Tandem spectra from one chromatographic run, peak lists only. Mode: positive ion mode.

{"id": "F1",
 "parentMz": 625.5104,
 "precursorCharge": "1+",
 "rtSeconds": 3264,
 "Mz": [91.053, 93.069, 95.084, 97.100, 105.069, 107.084, 109.100, 111.115, 117.068, 119.084, 121.099, 123.115, 131.084, 133.099, 135.115, 147.115, 149.130, 203.176, 265.249, 339.284, 393.295, 625.510],
 "abundance": [29, 24, 49, 19, 26, 19, 32, 11, 14, 36, 37, 12, 13, 29, 30, 11, 15, 23, 16, 100, 10, 33]}

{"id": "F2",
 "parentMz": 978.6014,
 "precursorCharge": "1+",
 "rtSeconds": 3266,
 "Mz": [281.290, 385.229, 415.168, 418.322, 507.751, 592.557, 618.059, 631.569, 690.895, 721.422, 784.665, 792.600, 816.573, 865.852, 877.702, 902.743, 935.660, 943.248, 959.774, 960.757, 961.521, 969.837],
 "abundance": [15, 19, 19, 16, 15, 19, 20, 23, 17, 18, 100, 18, 23, 18, 20, 15, 18, 29, 64, 75, 17, 15]}

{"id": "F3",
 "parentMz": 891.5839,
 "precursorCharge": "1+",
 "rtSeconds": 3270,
 "Mz": [345.870, 485.421, 507.257, 606.004, 631.707, 672.721, 677.533, 706.981, 708.672, 775.572, 788.534, 804.638, 806.659, 831.786, 832.662, 833.635, 859.467, 860.565, 862.644, 873.796, 874.606, 875.713],
 "abundance": [4, 5, 5, 4, 4, 7, 5, 8, 11, 4, 6, 4, 100, 12, 34, 9, 4, 5, 8, 26, 8, 5]}

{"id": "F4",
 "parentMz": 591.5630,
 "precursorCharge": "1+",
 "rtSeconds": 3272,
 "Mz": [93.069, 95.084, 97.100, 107.084, 109.100, 111.079, 111.116, 121.100, 123.115, 133.084, 135.115, 137.130, 149.130, 163.146, 165.161, 247.237, 265.251, 292.232, 293.280, 309.320, 327.051, 351.322],
 "abundance": [14, 100, 68, 14, 55, 9, 29, 44, 30, 17, 45, 23, 26, 12, 8, 10, 10, 12, 17, 9, 14, 10]}

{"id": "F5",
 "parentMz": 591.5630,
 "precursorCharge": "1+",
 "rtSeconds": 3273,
 "Mz": [247.229, 264.142, 265.277, 266.106, 275.268, 281.309, 293.325, 309.359, 310.302, 341.413, 349.391, 351.335, 517.495, 518.516, 531.516, 536.301, 545.417, 559.496, 572.591, 573.493, 574.560, 575.808],
 "abundance": [22, 14, 100, 19, 15, 74, 14, 62, 24, 13, 15, 38, 17, 14, 30, 14, 14, 15, 28, 19, 29, 16]}

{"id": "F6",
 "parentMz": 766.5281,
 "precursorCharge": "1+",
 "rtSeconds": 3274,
 "Mz": [91.053, 93.069, 95.084, 97.100, 105.068, 107.084, 109.100, 117.068, 119.084, 121.100, 131.084, 133.099, 135.115, 149.130, 184.071, 203.176, 247.238, 265.249, 330.275, 339.285, 393.295, 625.510],
 "abundance": [8, 6, 15, 6, 8, 7, 9, 5, 13, 12, 5, 10, 10, 5, 46, 16, 5, 14, 10, 95, 7, 100]}

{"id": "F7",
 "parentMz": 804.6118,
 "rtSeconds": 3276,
 "Mz": [184.012, 223.103, 264.194, 342.968, 380.291, 385.347, 509.138, 534.471, 563.694, 621.528, 637.431, 663.617, 710.600, 744.591, 745.493, 748.466, 761.490],
 "abundance": [23, 5, 8, 5, 4, 12, 11, 7, 17, 9, 18, 16, 6, 5, 100, 13, 69]}

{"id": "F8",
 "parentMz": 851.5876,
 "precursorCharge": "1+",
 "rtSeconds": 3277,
 "Mz": [121.125, 124.016, 143.850, 184.071, 185.073, 288.029, 341.099, 385.210, 414.949, 488.445, 564.561, 622.187, 688.298, 784.774, 805.677],
 "abundance": [5, 4, 4, 100, 14, 4, 4, 4, 4, 4, 4, 3, 5, 4, 5]}

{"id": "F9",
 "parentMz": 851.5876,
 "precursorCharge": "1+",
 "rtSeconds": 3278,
 "Mz": [184.049, 380.290, 565.544, 568.280, 569.485, 577.962, 591.724, 631.498, 666.667, 710.436, 728.641, 748.520, 753.716, 764.660, 771.526, 791.362, 792.245, 792.980, 809.564, 833.572, 834.770, 843.180],
 "abundance": [15, 15, 21, 14, 14, 15, 31, 13, 26, 17, 15, 21, 33, 33, 16, 25, 46, 29, 19, 100, 29, 18]}

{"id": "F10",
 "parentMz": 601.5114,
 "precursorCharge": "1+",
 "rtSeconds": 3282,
 "Mz": [93.069, 95.084, 97.100, 107.084, 109.100, 111.115, 119.084, 121.100, 123.115, 133.099, 135.115, 137.131, 147.115, 149.130, 151.146, 161.130, 163.146, 175.146, 247.238, 263.233, 265.249, 601.510],
 "abundance": [27, 98, 32, 27, 66, 17, 10, 52, 41, 15, 49, 17, 11, 27, 11, 13, 15, 13, 13, 23, 28, 100]}

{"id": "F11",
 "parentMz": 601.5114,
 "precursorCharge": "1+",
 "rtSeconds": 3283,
 "Mz": [135.001, 137.064, 145.060, 147.011, 149.131, 161.121, 163.081, 175.161, 189.109, 245.245, 247.245, 249.232, 263.157, 265.164, 301.223, 319.219, 321.256, 335.245, 509.523, 527.611, 545.562, 601.509],
 "abundance": [4, 2, 3, 3, 6, 4, 4, 5, 3, 5, 5, 3, 24, 35, 4, 29, 8, 2, 2, 12, 7, 100]}

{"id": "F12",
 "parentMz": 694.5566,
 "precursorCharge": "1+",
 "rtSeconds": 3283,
 "Mz": [124.998, 184.071, 185.074, 186.075],
 "abundance": [5, 100, 26, 11]}

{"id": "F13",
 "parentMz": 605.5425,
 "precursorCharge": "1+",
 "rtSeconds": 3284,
 "Mz": [93.069, 95.084, 97.100, 107.084, 109.100, 111.079, 111.115, 121.100, 123.115, 135.115, 137.131, 149.130, 151.146, 153.126, 163.146, 165.161, 247.239, 249.254, 265.249, 267.265, 341.300, 605.542],
 "abundance": [5, 42, 23, 5, 31, 2, 14, 18, 16, 19, 8, 10, 5, 3, 4, 4, 9, 2, 21, 8, 2, 100]}

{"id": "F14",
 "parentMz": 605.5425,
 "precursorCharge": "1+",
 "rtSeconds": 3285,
 "Mz": [135.136, 137.148, 149.130, 167.174, 177.164, 185.204, 223.126, 247.292, 248.306, 249.224, 265.188, 266.300, 267.330, 293.102, 321.283, 322.384, 341.417, 342.282, 531.607, 549.484, 587.606],
 "abundance": [7, 2, 6, 4, 2, 2, 2, 18, 4, 6, 100, 7, 25, 2, 13, 4, 16, 2, 13, 3, 5]}

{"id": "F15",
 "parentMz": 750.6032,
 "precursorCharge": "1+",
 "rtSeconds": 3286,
 "Mz": [184.071, 185.074, 186.075, 187.078, 387.284, 495.284],
 "abundance": [100, 24, 20, 4, 3, 2]}

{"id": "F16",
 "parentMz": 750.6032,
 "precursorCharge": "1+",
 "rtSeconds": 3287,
 "Mz": [183.962, 185.044, 186.038, 361.328, 364.254, 365.283, 387.304, 389.371, 390.265, 391.258, 392.381, 495.359, 497.425, 563.694, 564.657, 565.726, 609.603, 652.567, 691.609, 692.640, 706.783, 732.626],
 "abundance": [83, 26, 15, 7, 31, 9, 15, 7, 41, 19, 9, 16, 18, 7, 7, 48, 100, 6, 9, 38, 7, 21]}

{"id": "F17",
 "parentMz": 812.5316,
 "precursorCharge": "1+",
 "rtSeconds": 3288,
 "Mz": [184.057, 208.011, 464.547, 605.733, 627.673, 629.590, 714.656, 725.712, 753.542, 754.475, 755.414, 769.680, 794.887],
 "abundance": [6, 11, 2, 6, 9, 8, 13, 13, 100, 3, 4, 2, 4]}

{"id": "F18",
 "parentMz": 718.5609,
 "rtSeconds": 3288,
 "Mz": [183.992, 184.986, 185.963, 478.421, 575.588, 576.595, 577.558],
 "abundance": [100, 14, 5, 3, 2, 2, 21]}

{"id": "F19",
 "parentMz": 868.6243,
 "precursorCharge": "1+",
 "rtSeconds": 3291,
 "Mz": [184.063, 305.870, 431.402, 478.478, 490.502, 564.483, 584.291, 586.464, 603.556, 612.391, 661.758, 683.747, 749.324, 770.588, 781.718, 783.684, 808.785, 809.753, 810.670, 827.814, 832.431, 850.667],
 "abundance": [100, 21, 12, 14, 37, 12, 14, 9, 15, 18, 15, 14, 9, 14, 30, 12, 35, 54, 18, 9, 11, 62]}

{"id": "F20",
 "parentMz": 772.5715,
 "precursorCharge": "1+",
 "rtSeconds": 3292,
 "Mz": [184.073, 219.173, 578.235, 588.684, 614.380, 628.661, 674.435, 684.631, 713.494, 750.094, 754.744, 757.019],
 "abundance": [100, 2, 7, 6, 8, 16, 3, 5, 2, 3, 14, 4]}

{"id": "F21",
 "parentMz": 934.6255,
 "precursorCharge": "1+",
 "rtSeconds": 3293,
 "Mz": [287.007, 330.995, 390.112, 425.977, 585.601, 627.506, 646.752, 692.608, 754.479, 798.694, 827.438, 848.815, 874.805, 875.902, 878.753, 879.648, 888.739, 902.701, 905.364, 916.349, 918.055, 925.432],
 "abundance": [22, 14, 44, 31, 17, 15, 15, 18, 16, 14, 14, 14, 13, 47, 85, 100, 24, 22, 17, 78, 66, 14]}

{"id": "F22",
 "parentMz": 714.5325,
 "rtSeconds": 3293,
 "Mz": [146.980, 184.071, 509.486, 531.467, 654.439, 655.458, 714.531],
 "abundance": [24, 12, 39, 12, 2, 100, 28]}

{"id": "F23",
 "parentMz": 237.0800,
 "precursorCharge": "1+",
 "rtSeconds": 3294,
 "Mz": [116.967, 134.977, 152.987, 195.033, 237.080],
 "abundance": [100, 11, 3, 87, 4]}

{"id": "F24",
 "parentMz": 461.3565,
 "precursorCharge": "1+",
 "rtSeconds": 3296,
 "Mz": [91.922, 95.084, 149.021, 173.918, 188.781, 236.215, 267.097, 409.742, 445.225, 445.337],
 "abundance": [4, 5, 100, 4, 3, 4, 4, 4, 5, 4]}

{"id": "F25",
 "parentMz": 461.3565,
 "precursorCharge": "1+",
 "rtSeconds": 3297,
 "Mz": [179.220, 263.049, 269.036, 289.204, 303.293, 307.036, 321.161, 324.004, 333.104, 346.269, 350.361, 362.377, 367.196, 383.307, 386.278, 411.410, 419.149, 433.284, 440.332, 443.405, 444.438, 453.378],
 "abundance": [31, 20, 10, 60, 18, 11, 20, 32, 28, 15, 13, 21, 13, 22, 16, 15, 8, 37, 29, 100, 41, 22]}

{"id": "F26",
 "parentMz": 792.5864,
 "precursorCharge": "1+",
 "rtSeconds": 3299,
 "Mz": [183.966, 264.240, 607.629, 612.681, 630.593, 651.591, 733.611],
 "abundance": [100, 2, 5, 5, 3, 22, 2]}

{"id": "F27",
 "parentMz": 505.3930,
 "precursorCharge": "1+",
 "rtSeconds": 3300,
 "Mz": [108.033, 288.833, 446.455, 461.326, 483.926],
 "abundance": [32, 23, 71, 24, 100]}

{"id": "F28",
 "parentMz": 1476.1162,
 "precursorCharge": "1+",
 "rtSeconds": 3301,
 "Mz": [690.671, 691.957, 692.594, 693.538, 706.654, 716.637, 717.630, 718.655, 730.638, 758.545, 759.661, 760.647, 772.663, 784.600, 785.609, 786.663, 798.607, 875.579, 967.729, 1416.331, 1417.193],
 "abundance": [5, 8, 100, 3, 10, 10, 11, 5, 2, 10, 12, 4, 2, 89, 7, 3, 15, 7, 11, 3, 7]}

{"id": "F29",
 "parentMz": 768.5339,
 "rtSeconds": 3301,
 "Mz": [183.935, 585.538, 709.515],
 "abundance": [11, 14, 100]}

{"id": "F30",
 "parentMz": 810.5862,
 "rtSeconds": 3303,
 "Mz": [184.009, 185.096, 186.053, 208.051, 391.215, 414.172, 447.201, 464.375, 527.313, 546.546, 603.858, 625.619, 627.482, 682.699, 687.484, 705.214, 712.631, 723.689, 750.613, 751.630, 792.731, 793.465],
 "abundance": [100, 3, 3, 7, 16, 6, 6, 6, 5, 4, 9, 15, 10, 3, 10, 4, 7, 8, 4, 43, 3, 7]}

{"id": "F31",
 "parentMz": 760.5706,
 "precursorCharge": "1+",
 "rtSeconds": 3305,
 "Mz": [184.072, 185.048, 185.948, 282.032, 456.356, 721.569, 729.332, 741.858],
 "abundance": [100, 22, 9, 5, 4, 3, 3, 7]}

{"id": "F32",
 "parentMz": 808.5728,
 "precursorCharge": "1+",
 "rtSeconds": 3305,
 "Mz": [184.074, 264.805, 409.438, 411.078, 522.458, 616.922, 625.781, 628.683, 646.816, 668.931, 744.396, 747.059, 748.630, 749.622, 751.380, 790.816],
 "abundance": [81, 10, 5, 10, 6, 7, 8, 46, 32, 5, 8, 8, 10, 100, 6, 9]}

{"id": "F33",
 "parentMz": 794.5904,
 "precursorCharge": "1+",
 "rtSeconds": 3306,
 "Mz": [183.999, 184.981, 186.007, 611.523, 653.548, 735.567],
 "abundance": [56, 11, 3, 16, 4, 100]}

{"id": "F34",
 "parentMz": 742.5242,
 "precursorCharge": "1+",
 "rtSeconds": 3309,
 "Mz": [183.975, 185.151, 367.016, 427.466, 436.360, 457.235, 462.503, 476.539, 524.373, 536.772, 569.813, 601.605, 681.456, 682.639, 683.522, 711.680, 723.802],
 "abundance": [100, 2, 3, 3, 4, 3, 7, 7, 3, 3, 3, 23, 4, 27, 16, 4, 10]}

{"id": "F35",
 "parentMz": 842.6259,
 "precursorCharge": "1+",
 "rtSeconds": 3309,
 "Mz": [184.065, 309.981, 421.048, 462.350, 490.575, 598.798, 602.584, 603.602, 609.685, 656.764, 657.691, 659.556, 680.228, 701.853, 744.725, 755.614, 763.621, 783.582, 786.652, 807.547, 824.664, 825.661],
 "abundance": [67, 21, 9, 25, 8, 8, 14, 9, 13, 13, 87, 19, 7, 8, 27, 10, 8, 100, 9, 16, 87, 12]}

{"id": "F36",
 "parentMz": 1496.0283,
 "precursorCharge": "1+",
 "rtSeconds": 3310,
 "Mz": [364.298, 385.225, 508.361, 693.790, 704.692, 747.970, 748.718, 749.873, 761.710, 764.318, 780.725, 792.660, 803.828, 804.722, 947.558, 970.811, 975.777, 1104.027, 1117.168, 1136.927, 1149.337, 1345.087],
 "abundance": [12, 18, 7, 7, 12, 58, 100, 8, 8, 9, 15, 17, 7, 15, 7, 19, 13, 7, 10, 9, 8, 11]}

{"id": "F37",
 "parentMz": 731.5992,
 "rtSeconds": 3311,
 "Mz": [184.047, 266.261, 267.303, 268.324, 269.154, 270.279, 319.233, 403.445, 421.397, 465.205, 542.594, 578.081, 605.453, 672.667, 673.766, 689.492, 713.322],
 "abundance": [66, 100, 85, 15, 14, 6, 3, 3, 3, 3, 4, 5, 4, 9, 5, 4, 2]}

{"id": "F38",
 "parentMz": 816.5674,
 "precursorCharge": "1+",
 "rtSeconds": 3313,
 "Mz": [184.042, 465.476, 506.379, 550.397, 578.332, 633.425, 693.451, 706.968, 720.636, 729.751, 737.097, 757.561, 773.581, 788.647, 798.652, 800.554, 808.936],
 "abundance": [100, 4, 5, 58, 4, 4, 15, 3, 5, 2, 3, 72, 5, 4, 8, 6, 4]}

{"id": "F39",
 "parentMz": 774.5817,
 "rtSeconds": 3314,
 "Mz": [183.986, 185.079, 186.036, 385.273, 390.298, 756.673, 757.702],
 "abundance": [100, 21, 2, 6, 30, 5, 3]}

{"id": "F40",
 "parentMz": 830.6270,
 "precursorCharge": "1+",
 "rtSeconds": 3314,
 "Mz": [184.032, 647.508, 771.522, 812.680],
 "abundance": [18, 11, 100, 3]}

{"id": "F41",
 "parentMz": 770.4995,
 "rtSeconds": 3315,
 "Mz": [184.073, 386.346, 487.540, 505.391, 629.693, 647.611, 711.576, 727.517, 752.670],
 "abundance": [14, 4, 4, 5, 18, 8, 12, 100, 8]}

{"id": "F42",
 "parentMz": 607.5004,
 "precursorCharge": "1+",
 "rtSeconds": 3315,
 "Mz": [91.053, 93.069, 95.084, 96.088, 97.064, 97.100, 107.084, 109.100, 110.103, 111.115, 119.084, 121.100, 122.103, 123.115, 131.083, 135.115, 136.119, 137.130, 149.131, 266.253, 279.264, 495.266],
 "abundance": [14, 27, 100, 16, 18, 38, 21, 56, 12, 23, 7, 35, 10, 26, 9, 28, 8, 8, 7, 8, 75, 8]}

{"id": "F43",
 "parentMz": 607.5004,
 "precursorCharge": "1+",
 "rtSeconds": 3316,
 "Mz": [135.113, 149.070, 151.096, 167.117, 196.036, 247.274, 249.155, 261.211, 265.270, 266.215, 267.266, 268.318, 269.232, 277.277, 279.290, 309.269, 322.302, 533.511, 547.547, 551.381, 572.468, 589.528],
 "abundance": [9, 5, 6, 4, 6, 11, 15, 5, 32, 50, 39, 24, 9, 7, 100, 5, 17, 17, 6, 13, 4, 29]}

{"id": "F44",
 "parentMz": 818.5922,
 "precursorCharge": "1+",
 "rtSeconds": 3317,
 "Mz": [183.987, 758.493, 759.490],
 "abundance": [100, 3, 11]}

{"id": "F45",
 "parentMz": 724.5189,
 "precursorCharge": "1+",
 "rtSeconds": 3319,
 "Mz": [93.069, 95.084, 105.069, 107.084, 109.100, 119.084, 121.100, 129.053, 131.084, 133.099, 135.115, 145.099, 147.115, 159.115, 161.130, 184.071, 203.177, 266.280, 269.223, 335.254, 361.269, 364.256],
 "abundance": [11, 15, 7, 12, 10, 14, 16, 17, 8, 13, 8, 6, 8, 5, 6, 5, 13, 23, 6, 12, 100, 36]}

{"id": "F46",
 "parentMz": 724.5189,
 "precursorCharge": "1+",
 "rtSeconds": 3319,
 "Mz": [361.248, 364.239, 390.262, 583.622, 706.560],
 "abundance": [33, 100, 12, 3, 19]}

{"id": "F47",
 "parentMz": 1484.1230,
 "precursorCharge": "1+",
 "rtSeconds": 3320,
 "Mz": [692.587, 693.697, 706.647, 716.675, 717.624, 718.594, 730.664, 731.961, 732.774, 766.605, 767.638, 768.680, 780.737, 781.685, 792.663, 793.700, 806.700, 875.548, 899.530, 949.671, 975.616, 1425.224],
 "abundance": [73, 3, 12, 15, 19, 99, 2, 6, 13, 83, 31, 14, 16, 3, 100, 8, 18, 6, 2, 10, 4, 9]}

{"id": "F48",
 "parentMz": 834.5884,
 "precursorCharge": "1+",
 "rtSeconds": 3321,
 "Mz": [184.007, 207.949, 464.374, 552.453, 627.667, 649.640, 651.634, 654.838, 736.495, 747.554, 748.347, 774.657, 775.589, 779.545, 816.739],
 "abundance": [100, 4, 5, 3, 3, 18, 14, 4, 3, 86, 3, 3, 26, 6, 3]}

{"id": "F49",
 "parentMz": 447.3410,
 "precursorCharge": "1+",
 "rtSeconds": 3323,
 "Mz": [133.013, 152.178, 195.160, 226.107, 245.106, 275.039, 289.285, 393.238, 429.078, 431.122],
 "abundance": [35, 17, 12, 13, 8, 18, 10, 12, 32, 100]}

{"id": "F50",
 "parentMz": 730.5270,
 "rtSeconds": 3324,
 "Mz": [146.979, 184.071, 266.280, 589.510, 606.487, 671.431],
 "abundance": [5, 80, 100, 40, 3, 3]}

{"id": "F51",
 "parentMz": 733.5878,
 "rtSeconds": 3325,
 "Mz": [184.029, 185.090, 548.607, 611.212, 694.466, 714.712, 715.795, 716.789, 724.008],
 "abundance": [100, 22, 4, 4, 5, 4, 2, 2, 11]}

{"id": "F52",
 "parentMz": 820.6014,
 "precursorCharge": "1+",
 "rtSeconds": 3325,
 "Mz": [184.032, 185.001, 186.087, 508.513, 613.530, 637.574, 733.589, 760.977, 761.769],
 "abundance": [100, 26, 7, 3, 4, 4, 8, 4, 6]}

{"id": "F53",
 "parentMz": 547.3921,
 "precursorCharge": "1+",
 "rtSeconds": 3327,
 "Mz": [146.983, 177.229, 249.230, 305.278, 323.280, 335.191, 390.147, 415.361, 435.271, 437.257, 448.935, 529.502],
 "abundance": [11, 17, 15, 100, 24, 24, 10, 27, 24, 53, 22, 23]}

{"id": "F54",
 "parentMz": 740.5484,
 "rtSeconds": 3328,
 "Mz": [146.980, 184.071, 535.501, 557.483, 599.494, 680.455, 681.473, 740.546],
 "abundance": [24, 11, 33, 16, 3, 3, 100, 29]}

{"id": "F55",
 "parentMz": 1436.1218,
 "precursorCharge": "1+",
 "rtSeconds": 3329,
 "Mz": [716.608, 717.691, 718.642, 719.598, 720.623, 732.633, 901.710, 1377.131],
 "abundance": [5, 8, 100, 12, 3, 14, 8, 3]}

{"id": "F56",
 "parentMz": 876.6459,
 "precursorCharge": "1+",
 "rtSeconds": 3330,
 "Mz": [184.006, 591.325, 592.348, 599.533, 605.642, 649.370, 653.820, 689.675, 690.804, 691.837, 693.556, 709.736, 770.665, 789.579, 794.818, 816.867, 817.755, 818.749, 821.572, 844.820, 858.719, 860.937],
 "abundance": [12, 18, 24, 17, 100, 19, 11, 12, 22, 88, 22, 18, 10, 15, 80, 37, 29, 39, 17, 32, 79, 19]}

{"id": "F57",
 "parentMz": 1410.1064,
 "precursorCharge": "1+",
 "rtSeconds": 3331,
 "Mz": [691.712, 692.636, 693.691, 706.659, 716.809, 717.693, 718.656, 719.594, 732.653, 875.681, 901.706, 1351.255],
 "abundance": [3, 92, 9, 13, 5, 6, 100, 6, 17, 7, 9, 6]}

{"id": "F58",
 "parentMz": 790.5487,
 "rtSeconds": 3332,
 "Mz": [183.998, 605.612, 649.652, 731.494, 747.527],
 "abundance": [13, 100, 8, 36, 5]}

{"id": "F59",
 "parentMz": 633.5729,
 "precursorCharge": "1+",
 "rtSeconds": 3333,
 "Mz": [93.069, 95.084, 97.100, 107.084, 109.100, 111.115, 113.095, 121.100, 123.115, 125.131, 135.115, 137.131, 149.130, 151.146, 163.146, 179.178, 193.192, 249.255, 267.265, 275.269, 293.280, 633.573],
 "abundance": [3, 43, 27, 3, 35, 14, 3, 9, 18, 3, 10, 8, 6, 3, 3, 2, 2, 2, 7, 6, 20, 100]}

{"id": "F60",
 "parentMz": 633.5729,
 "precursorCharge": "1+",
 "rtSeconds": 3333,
 "Mz": [137.129, 149.166, 151.131, 163.085, 165.148, 179.229, 193.130, 239.235, 249.253, 265.272, 267.246, 275.300, 293.268, 305.324, 331.367, 341.301, 342.344, 349.290, 377.304, 559.625, 577.645, 615.532],
 "abundance": [3, 3, 3, 3, 3, 3, 4, 3, 4, 6, 21, 17, 100, 3, 4, 3, 5, 40, 4, 18, 4, 6]}

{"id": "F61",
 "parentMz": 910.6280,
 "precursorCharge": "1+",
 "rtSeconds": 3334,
 "Mz": [269.288, 283.036, 376.341, 464.309, 502.394, 541.301, 626.283, 627.287, 628.406, 727.642, 776.958, 797.581, 814.860, 835.390, 838.459, 849.500, 850.661, 851.683, 854.175, 891.754, 892.837, 893.755],
 "abundance": [39, 55, 61, 29, 33, 27, 33, 26, 61, 33, 22, 26, 31, 26, 28, 35, 96, 100, 27, 33, 91, 69]}

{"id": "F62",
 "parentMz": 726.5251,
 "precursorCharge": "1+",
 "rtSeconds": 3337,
 "Mz": [91.053, 95.084, 105.068, 107.084, 119.084, 121.100, 129.053, 131.084, 133.099, 146.979, 203.176, 204.179, 266.280, 267.283, 270.225, 361.269, 362.272, 363.275, 364.256, 365.260, 366.262, 543.484],
 "abundance": [21, 16, 15, 15, 19, 15, 17, 10, 15, 13, 23, 19, 19, 36, 9, 44, 100, 66, 28, 39, 14, 13]}

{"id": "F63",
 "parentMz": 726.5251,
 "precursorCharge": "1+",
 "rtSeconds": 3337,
 "Mz": [204.163, 266.202, 361.291, 362.286, 363.346, 364.260, 365.308, 366.379, 439.435, 628.608, 666.640, 667.659, 683.692, 707.655, 708.597],
 "abundance": [2, 3, 24, 28, 21, 91, 100, 56, 3, 3, 11, 21, 2, 23, 36]}

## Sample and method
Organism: Homo sapiens
Acquired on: LTQ Orbitrap Velos
Run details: extract: MPLEx chloroform/methanol, organic phase (lipids); material: cultured lung cells, lipid extract; treatment: pandemic H1N1 influenza virus (Cal04); method: lipidomics LC-MS/MS, positive mode, C18 column, LTQ Orbitrap Velos; time: 0 h; strain: Calu-3
Dataset: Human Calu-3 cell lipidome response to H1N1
